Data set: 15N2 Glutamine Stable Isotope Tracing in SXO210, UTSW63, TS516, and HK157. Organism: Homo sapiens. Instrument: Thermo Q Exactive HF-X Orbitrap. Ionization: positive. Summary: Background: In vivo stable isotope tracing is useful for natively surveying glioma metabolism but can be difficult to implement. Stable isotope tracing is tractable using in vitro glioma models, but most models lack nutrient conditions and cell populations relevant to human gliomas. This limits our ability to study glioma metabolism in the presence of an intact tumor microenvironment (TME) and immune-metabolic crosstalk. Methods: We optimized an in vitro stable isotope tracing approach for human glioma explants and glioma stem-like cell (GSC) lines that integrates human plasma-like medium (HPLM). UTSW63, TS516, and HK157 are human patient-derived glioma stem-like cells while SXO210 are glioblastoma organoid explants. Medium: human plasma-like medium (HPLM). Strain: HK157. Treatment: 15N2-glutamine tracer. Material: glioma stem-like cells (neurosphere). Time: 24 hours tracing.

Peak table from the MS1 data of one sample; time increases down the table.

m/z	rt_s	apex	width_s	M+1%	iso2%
196.877	564	4.1e4	42	-	-
254.047	564	3.9e4	16	-	-
273.973	564	3.7e4	15	-	-
257.999	564	2.8e4	12	-	-
258.880	564	2.1e4	40	-	-
91.054	565	1.7e5	9	-	-
236.017	565	9.6e4	13	-	-
204.051	565	8.5e4	11	-	-
103.086	565	7.3e4	119	-	-
164.929	565	7.0e4	45	-	-
400.886	565	2.9e4	77	-	-
118.065	565	2.8e4	28	-	-
115.094	565	2.6e4	23	-	-
198.000	565	2.3e4	22	-	-
275.025	566	2.2e5	13	9	-
427.093	566	1.4e5	11	-	-
180.903	566	8.3e4	45	-	-
312.981	566	4.7e4	12	-	-
77.071	566	2.0e4	7	-	-
263.086	567	1.9e5	32	-	-
290.999	567	1.5e5	14	9	-
136.061	567	1.3e5	12	-	-
306.973	567	4.6e4	14	-	-
90.074	567	3.4e4	11	-	-
307.025	567	2.2e4	8	-	-
251.991	569	9.5e4	13	-	-
187.024	569	4.0e4	14	-	-
85.076	569	3.0e4	40	-	-
151.096	569	2.3e4	77	-	-
214.035	569	2.3e4	12	-	-
200.102	569	2.3e4	22	-	-
328.955	569	2.3e4	11	-	-
142.948	570	1.3e5	35	-	-
398.849	570	5.5e4	18	-	-
122.056	571	5.9e4	26	-	-
236.898	571	3.9e4	39	-	-
286.072	571	2.4e4	26	-	-
178.992	572	1.8e5	7	-	-
194.966	572	1.1e5	8	-	-
216.948	572	6.8e4	8	-	-
322.076	572	2.4e4	11	-	-
449.112	572	2.2e4	19	-	-
121.101	572	2.1e4	11	-	-
244.190	572	2.0e4	28	-	-
200.974	573	7.9e4	9	-	-
161.977	573	2.4e4	43	-	-
407.002	574	5.3e4	12	-	-
260.906	574	4.8e4	74	-	-
626.997	574	3.9e4	9	-	-
627.994	574	2.8e4	11	-	-
605.015	574	2.6e4	6	-	-
443.960	574	2.5e4	11	-	-
428.983	574	2.4e4	8	-	-
232.922	574	2.4e4	8	-	-
218.936	574	2.0e4	9	-	-
406.004	576	1.8e5	11	-	-
426.990	576	6.3e4	12	-	-
611.024	576	5.6e4	12	-	-
589.042	576	4.5e4	11	-	-
590.038	576	4.1e4	12	55	-
585.083	576	2.5e4	11	-	-
364.865	576	2.2e4	29	-	-
633.005	576	2.1e4	11	-	-
217.081	576	2.0e4	39	-	-
405.008	577	2.0e5	11	-	-
97.028	577	1.1e5	11	-	-
427.986	577	6.0e4	11	-	-
612.021	577	4.5e4	11	-	-
648.979	577	3.3e4	8	-	-
118.088	577	3.2e4	26	-	-
584.087	577	2.4e4	12	-	-
321.913	577	2.4e4	63	-	-
634.003	577	2.4e4	6	-	-
157.097	577	2.2e4	13	-	-
307.050	577	2.2e4	22	-	-
305.898	577	2.1e4	58	-	-
423.031	577	2.0e4	8	-	-
136.061	578	1.2e5	8	-	-
178.035	578	2.3e4	42	-	-
442.964	578	2.3e4	9	-	-
299.061	578	2.1e4	28	-	-
316.858	578	2.0e4	20	-	-
168.945	579	4.4e4	53	-	-
538.081	579	2.7e4	7	-	-
127.061	579	2.2e4	13	-	-
412.963	579	2.0e4	47	-	-
72.081	580	3.0e4	7	-	-
114.892	580	2.5e4	65	-	-
115.086	580	2.1e4	34	-	-
304.898	582	1.1e5	68	-	-
220.925	582	4.2e4	42	-	-
195.122	582	3.6e4	15	-	-
365.206	582	2.2e4	25	-	-
282.839	582	2.0e4	18	-	-
122.078	584	5.3e4	27	-	-
200.893	584	4.7e4	60	-	-
121.101	584	2.1e4	25	-	-
115.050	584	2.0e4	34	-	-
390.009	584	2.0e4	6	-	-
277.102	585	2.9e4	7	-	-
102.127	586	6.2e4	18	-	-
226.903	586	2.0e4	8	-	-
96.922	587	1.2e5	65	-	-
176.875	589	6.5e4	52	-	-
87.055	589	5.1e4	18	-	-
96.927	589	2.6e4	11	-	-
244.190	589	2.3e4	18	-	-
278.902	590	5.8e4	50	-	-
294.876	590	3.5e4	23	-	-
122.077	590	2.8e4	14	-	-
94.929	591	1.8e5	88	-	-
376.898	591	2.6e4	11	-	-
136.061	592	1.5e5	13	-	-
322.909	592	7.6e4	41	-	-
448.119	592	3.5e4	11	-	-
177.951	592	3.0e4	14	-	-
134.044	592	2.5e4	22	-	-
396.914	592	2.4e4	60	-	-
319.876	592	2.2e4	58	-	-
438.840	592	2.1e4	9	-	-
242.878	592	2.1e4	9	-	-
112.895	593	7.3e4	84	-	-
337.886	593	2.6e4	46	-	-
172.116	593	2.4e4	29	-	-
362.062	593	2.3e4	11	-	-
396.841	593	2.3e4	19	-	-
116.107	593	2.2e4	12	-	-
416.860	593	2.1e4	23	-	-
190.071	594	2.9e4	22	-	-
293.097	594	2.3e4	12	-	-
695.075	594	2.2e4	9	-	-
153.091	594	2.1e4	42	-	-
189.073	596	1.3e5	59	-	-
340.079	596	6.3e4	9	-	-
252.048	596	3.3e4	20	-	-
202.885	596	2.7e4	34	-	-
141.065	596	2.6e4	70	-	-
354.857	596	2.6e4	50	-	-
586.974	596	2.5e4	20	-	-
340.880	596	2.3e4	15	-	-
313.112	596	2.2e4	13	-	-
380.867	596	2.2e4	29	-	-
390.981	597	3.5e4	31	-	-
205.047	597	3.5e4	31	-	-
206.066	597	3.1e4	33	-	-
274.273	597	2.8e4	59	-	-
420.831	597	2.7e4	59	-	-
110.060	597	2.0e4	9	-	-
136.061	598	1.7e5	31	-	-
530.967	598	1.1e5	12	-	-
657.120	598	5.3e4	8	59	-
567.926	598	4.1e4	18	-	-
547.951	598	4.0e4	12	-	-
553.947	598	3.3e4	15	-	-
307.082	598	2.8e4	8	-	-
744.079	598	2.8e4	12	-	-
679.102	598	2.7e4	12	-	-
161.050	598	2.2e4	16	-	-
529.970	599	2.4e5	14	-	-
510.991	599	1.5e5	11	9	-
635.138	599	1.2e5	11	52	-
301.042	599	4.7e4	13	-	-
651.112	599	4.6e4	12	-	-
570.997	599	4.1e4	13	50	41
193.133	599	2.5e4	117	-	-
234.917	599	2.5e4	54	-	-
554.944	599	2.3e4	15	-	-
315.078	600	2.3e5	9	13	-
551.965	600	9.2e4	16	30	29
532.962	600	5.4e4	12	53	-
573.946	600	4.7e4	8	-	-
589.949	600	3.6e4	12	-	-
403.131	600	3.2e4	8	-	-
673.094	600	3.0e4	13	52	-
568.936	600	2.9e4	14	-	-
532.974	600	2.9e4	12	-	-
573.934	600	2.8e4	19	-	-
198.088	600	2.5e4	19	-	-
151.115	600	2.4e4	16	-	-
569.934	600	2.3e4	12	-	-
146.980	600	2.2e4	31	-	-
89.086	600	2.0e4	53	-	-
529.983	602	2.5e5	14	28	20
551.952	602	9.6e4	16	-	-
72.081	602	8.5e4	75	-	-
531.964	602	7.9e4	19	-	-
545.957	602	7.7e4	15	50	-
552.949	602	4.9e4	11	-	-
250.891	602	4.9e4	26	-	-
98.919	602	4.6e4	26	-	-
589.921	602	3.8e4	14	33	36
200.058	602	3.7e4	26	-	-
139.050	602	3.3e4	26	-	-
589.007	602	3.0e4	12	-	-
223.080	602	2.9e4	20	-	-
334.960	602	2.8e4	41	-	-
209.012	602	2.8e4	47	-	-
589.908	602	2.8e4	18	-	-
124.085	602	2.5e4	55	-	-
375.901	602	2.3e4	15	-	-
554.956	602	2.2e4	14	-	-
227.063	602	2.2e4	26	-	-
143.106	603	2.4e4	14	-	-
432.084	603	2.1e4	23	-	-
230.916	603	2.0e4	40	-	-
567.940	604	5.0e4	14	-	-
276.961	604	3.1e4	27	-	-
336.846	604	2.7e4	7	-	-
428.035	604	2.2e4	16	-	-
94.065	604	2.2e4	7	-	-
197.053	604	2.2e4	23	-	-
449.112	604	2.1e4	15	-	-
238.037	605	2.8e4	7	-	-
159.112	605	2.6e4	48	-	-
167.996	605	2.3e4	22	-	-
461.898	605	2.3e4	13	-	-
89.055	605	2.1e4	80	-	-
172.975	606	4.5e4	33	-	-
175.118	606	2.6e4	18	-	-
353.954	606	2.1e4	21	-	-
452.879	607	6.8e4	47	-	-
290.883	607	2.2e4	22	-	-
214.983	609	3.5e4	84	-	-
442.856	609	2.8e4	8	-	-
416.859	609	2.4e4	6	-	-
122.078	610	5.0e4	18	-	-
169.133	610	3.0e4	20	-	-
303.902	610	2.9e4	23	-	-
118.064	610	2.6e4	12	-	-
344.890	610	2.4e4	19	-	-
218.936	610	2.1e4	34	-	-
158.165	610	2.1e4	28	-	-
80.948	611	1.4e5	50	-	-
390.876	611	7.0e4	47	-	-
360.864	611	2.8e4	62	-	-
122.088	611	2.2e4	27	-	-
316.858	611	2.1e4	16	-	-
367.910	611	2.0e4	22	-	-
320.872	612	8.2e4	86	-	-
468.853	612	6.8e4	49	27	-
122.084	612	6.5e4	6	-	-
107.966	612	2.2e4	80	-	-
396.841	612	2.1e4	18	-	-
104.992	613	1.3e5	72	-	-
205.154	613	4.9e4	16	-	-
391.910	613	3.6e4	45	-	-
264.010	613	2.7e4	16	-	-
354.857	613	2.5e4	11	-	-
179.062	613	2.2e4	16	-	-
380.867	613	2.1e4	14	-	-
364.865	614	2.3e4	19	-	-
542.814	614	2.2e4	9	-	-
328.160	614	2.1e4	21	-	-
375.936	616	1.2e5	39	20	-
203.052	616	5.6e4	54	-	-
382.875	616	5.0e4	23	-	-
146.925	616	4.8e4	52	-	-
266.865	616	4.5e4	42	-	-
342.854	616	2.8e4	16	-	-
412.888	616	2.6e4	12	-	-
306.857	616	2.4e4	35	-	-
202.068	616	2.1e4	8	-	-
267.062	617	3.9e4	7	-	-
89.107	617	3.2e4	52	-	-
454.814	617	3.2e4	29	-	-
340.949	617	3.0e4	50	-	-
80.954	617	2.5e4	65	-	-
296.101	617	2.4e4	40	-	-
160.096	617	2.4e4	41	-	-
136.096	618	1.0e5	19	-	-
338.883	618	9.4e4	68	-	-
184.919	618	5.7e4	66	-	-
234.909	618	2.7e4	22	-	-
405.198	619	4.6e4	53	-	-
438.839	619	4.2e4	7	-	-
296.925	619	2.5e4	9	-	-
292.935	619	2.0e4	14	-	-
122.084	620	7.3e4	7	-	-
224.908	620	3.1e4	48	-	-
240.094	620	2.9e4	40	-	-
311.944	620	2.9e4	18	-	-
271.015	620	2.9e4	39	-	-
409.920	620	2.3e4	20	-	-
374.902	621	9.1e4	49	-	-
408.998	621	3.7e4	5	-	-
232.061	621	3.4e4	33	-	-
402.990	621	3.3e4	5	-	-
366.031	621	2.5e4	6	-	-
378.899	621	2.3e4	27	-	-
122.088	621	2.1e4	23	-	-
118.089	621	2.0e4	14	-	-
349.061	623	1.9e5	7	11	-
365.034	623	1.6e5	7	-	-
387.016	623	6.9e4	11	-	-
371.042	623	6.6e4	7	-	-
172.922	623	6.1e4	7	-	-
350.058	623	3.9e4	7	-	-
346.046	623	3.7e4	7	-	-
381.008	623	3.6e4	5	-	-
287.086	623	3.3e4	7	-	-
197.053	623	2.7e4	8	-	-
77.071	623	2.4e4	43	-	-
156.948	624	5.3e4	7	-	-
299.977	624	3.2e4	33	-	-
328.076	625	2.6e5	8	-	-
344.050	625	2.3e5	7	-	-
285.068	625	1.5e5	13	-	-
301.042	625	1.1e5	5	-	-
463.001	625	8.1e4	8	-	-
484.984	625	4.4e4	6	-	-
469.009	625	4.4e4	9	-	-
85.041	625	3.8e4	15	-	-
138.066	625	2.9e4	29	-	-
178.035	625	2.7e4	26	-	-
386.152	625	2.5e4	12	-	-
454.857	625	2.1e4	19	-	-
210.079	626	2.4e5	12	-	-
306.094	626	1.2e5	8	-	-
447.027	626	1.0e5	7	-	-
248.058	626	7.8e4	83	-	-
207.017	626	7.1e4	25	-	-
159.076	626	6.7e4	7	-	-
184.073	626	6.5e4	12	-	-
144.982	626	5.7e4	14	-	-
269.098	626	3.9e4	9	-	-
354.025	626	3.6e4	9	-	-
123.080	626	3.6e4	10	-	-
510.993	626	3.3e4	8	-	-
85.028	626	3.1e4	26	-	-
300.860	626	3.0e4	18	-	-
118.065	626	2.5e4	19	-	-
139.987	626	2.2e4	18	-	-
143.039	626	2.0e4	41	-	-
220.915	627	1.4e5	7	-	-
205.081	627	1.3e5	7	-	-
224.844	627	8.1e4	15	-	-
430.758	627	7.1e4	6	-	-
358.872	627	7.0e4	10	-	-
177.086	627	7.0e4	8	-	-
322.824	627	6.8e4	9	-	-
180.086	627	6.5e4	15	-	-
382.043	627	6.1e4	127	-	-
146.081	627	6.1e4	7	-	-
117.102	627	5.6e4	100	-	-
147.076	627	5.4e4	10	-	-
149.057	627	5.4e4	7	-	-
249.071	627	5.1e4	7	-	-
472.975	627	4.9e4	8	-	-
160.910	627	4.8e4	9	-	-
540.740	627	4.6e4	6	-	-
88.039	627	4.2e4	14	-	-
273.906	627	3.9e4	6	-	-
209.012	627	3.7e4	26	-	-
195.122	627	3.5e4	8	-	-
359.905	627	3.4e4	9	-	-
236.860	627	3.2e4	10	-	-
73.274	627	2.7e4	5	-	-
224.128	627	2.5e4	9	-	-
472.812	627	2.4e4	6	-	-
230.957	627	2.0e4	12	-	-
174.886	628	2.5e5	8	-	-
210.133	628	2.2e5	41	10	-
414.783	628	2.1e5	6	-	-
382.836	628	1.9e5	7	-	-
102.055	628	1.3e5	12	-	-
420.791	628	9.9e4	9	-	-
264.883	628	9.8e4	5	-	-
247.092	628	9.7e4	6	-	-
183.964	628	9.5e4	8	-	-
436.765	628	9.4e4	7	-	-
518.759	628	9.3e4	6	-	-
114.055	628	9.3e4	8	-	-
224.842	628	9.1e4	27	-	-
157.133	628	8.9e4	33	-	-
534.732	628	8.4e4	6	-	-
236.889	628	7.7e4	6	-	-
429.011	628	7.6e4	8	-	-
280.857	628	7.4e4	6	-	-
214.090	628	7.3e4	19	-	-
450.992	628	6.8e4	9	-	-
193.001	628	6.7e4	29	-	-
73.273	628	6.3e4	5	-	-
356.838	628	6.3e4	7	-	-
310.200	628	5.6e4	19	-	-
556.715	628	5.3e4	6	-	-
128.070	628	5.2e4	16	-	-
340.864	628	5.1e4	7	-	-
332.791	628	5.1e4	6	-	-
550.706	628	5.1e4	5	-	-
254.979	628	5.1e4	27	-	-
404.817	628	4.8e4	6	-	-
109.076	628	4.7e4	49	-	-
257.932	628	4.7e4	6	-	-
307.025	628	4.3e4	13	-	-
204.097	628	4.0e4	12	-	-
338.341	628	3.7e4	12	-	-
377.915	628	3.5e4	9	-	-
139.050	628	3.2e4	19	-	-
466.966	628	3.2e4	9	-	-
403.178	628	3.1e4	21	-	-
